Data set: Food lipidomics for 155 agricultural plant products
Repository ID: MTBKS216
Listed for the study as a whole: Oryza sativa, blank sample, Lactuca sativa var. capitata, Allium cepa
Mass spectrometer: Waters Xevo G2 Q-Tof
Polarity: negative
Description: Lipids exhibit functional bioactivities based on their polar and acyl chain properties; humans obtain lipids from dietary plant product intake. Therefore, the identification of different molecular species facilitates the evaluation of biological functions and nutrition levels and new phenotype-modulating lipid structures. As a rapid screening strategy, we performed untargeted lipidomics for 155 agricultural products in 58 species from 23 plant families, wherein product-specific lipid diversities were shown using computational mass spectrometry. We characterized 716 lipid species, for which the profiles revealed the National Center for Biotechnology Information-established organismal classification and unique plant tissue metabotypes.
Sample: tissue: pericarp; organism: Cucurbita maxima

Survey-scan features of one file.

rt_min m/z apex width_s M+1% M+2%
5.76 797.599 4.8e2 2 - -
5.76 692.438 3.2e2 2 - -
5.76 694.447 2.5e2 3 - -
5.76 134.036 2.3e2 2 - -
5.76 798.605 5.5e2 1 - -
5.76 802.565 3.1e2 2 - -
5.76 910.694 2.7e2 4 - -
5.76 933.592 2.2e2 2 - -
5.76 125.038 1.9e2 2 - -
5.77 320.721 3.2e2 3 - -
5.77 910.589 7.3e2 4 68 -
5.77 144.881 4.8e2 7 - -
5.77 1030.740 2.2e2 2 - -
5.78 693.443 6.9e2 4 - -
5.78 221.843 2.2e2 4 - -
5.78 123.055 4.6e2 2 - -
5.78 797.609 3.3e2 2 - -
5.78 884.663 3.0e2 3 - -
5.78 485.288 1.9e2 2 - -
5.79 124.052 3.5e2 3 - -
5.79 951.493 2.4e2 3 - -
5.79 791.420 2.2e2 2 - -
5.80 898.640 4.4e2 3 - -
5.80 127.053 2.2e2 2 - -
5.80 872.634 6.9e2 5 - -
5.80 873.632 6.3e2 5 - -
5.80 856.621 4.2e2 1 - -
5.80 199.808 3.9e2 4 - -
5.80 869.616 2.8e2 3 - -
5.80 785.602 2.7e2 3 - -
5.80 286.760 2.3e2 5 - -
5.80 830.574 2.1e2 3 - -
5.81 698.502 3.0e2 2 - -
5.81 146.882 1.9e2 4 - -
5.82 898.605 4.9e2 2 - -
5.82 1001.744 3.8e2 2 - -
5.82 695.451 3.7e2 2 - -
5.82 917.700 3.4e2 2 - -
5.82 920.641 3.2e2 2 - -
5.82 940.543 3.1e2 2 - -
5.82 137.033 1.9e2 2 - -
5.82 699.630 7.0e2 2 - -
5.83 134.032 4.7e2 2 - -
5.83 695.470 4.4e2 2 - -
5.83 868.606 5.8e2 1 - -
5.83 746.631 4.6e2 2 - -
5.83 804.582 3.4e2 2 - -
5.83 899.654 2.3e2 2 - -
5.84 715.627 6.5e2 2 - -
5.84 789.413 3.1e2 3 - -
5.84 745.640 4.7e2 3 - -
5.84 849.627 4.1e2 2 - -
5.84 716.619 4.0e2 2 - -
5.84 785.615 2.9e2 2 - -
5.84 898.597 5.2e2 2 - -
5.84 721.601 2.8e2 2 - -
5.84 912.601 2.0e2 1 - -
5.85 688.605 7.2e2 2 69 -
5.85 845.599 3.4e2 2 - -
5.85 847.631 5.2e2 5 75 -
5.85 856.615 3.9e2 2 - -
5.85 219.846 3.6e2 1 - -
5.86 729.648 4.6e2 4 - -
5.86 320.718 3.6e2 2 - -
5.86 899.605 2.7e2 4 - -
5.86 780.609 6.1e2 3 - -
5.86 699.636 4.0e2 2 - -
5.86 900.713 2.6e2 3 - -
5.86 842.579 2.6e2 4 - -
5.86 137.008 2.1e2 3 - -
5.87 160.842 3.5e2 2 - -
5.87 855.625 3.2e2 3 - -
5.87 750.615 3.1e2 2 - -
5.87 694.457 2.8e2 2 - -
5.87 869.639 2.5e2 2 - -
5.87 868.618 2.8e2 2 - -
5.87 689.625 2.0e2 3 - -
5.87 629.515 2.7e2 3 - -
5.87 715.620 2.4e2 2 - -
5.88 107.025 2.2e2 1 - -
5.88 950.667 2.0e2 3 - -
5.88 123.055 3.3e2 6 - -
5.88 672.462 2.1e2 3 - -
5.88 137.012 2.0e2 2 - -
5.89 781.616 4.1e2 5 - -
5.89 896.646 2.1e2 5 - -
5.89 1029.757 4.6e2 7 - -
5.89 763.590 4.2e2 3 68 -
5.89 748.667 3.9e2 3 - -
5.89 846.620 2.0e2 3 - -
5.89 1056.748 7.5e2 4 - -
5.89 900.673 5.2e2 4 - -
5.89 703.607 4.4e2 4 - -
5.89 856.629 3.0e2 4 - -
5.89 842.594 2.5e2 7 - -
5.89 852.707 2.1e2 2 - -
5.90 740.650 5.3e2 5 - -
5.90 665.629 4.5e2 2 - -
5.90 199.808 4.3e2 2 - -
5.90 825.607 3.2e2 3 - -
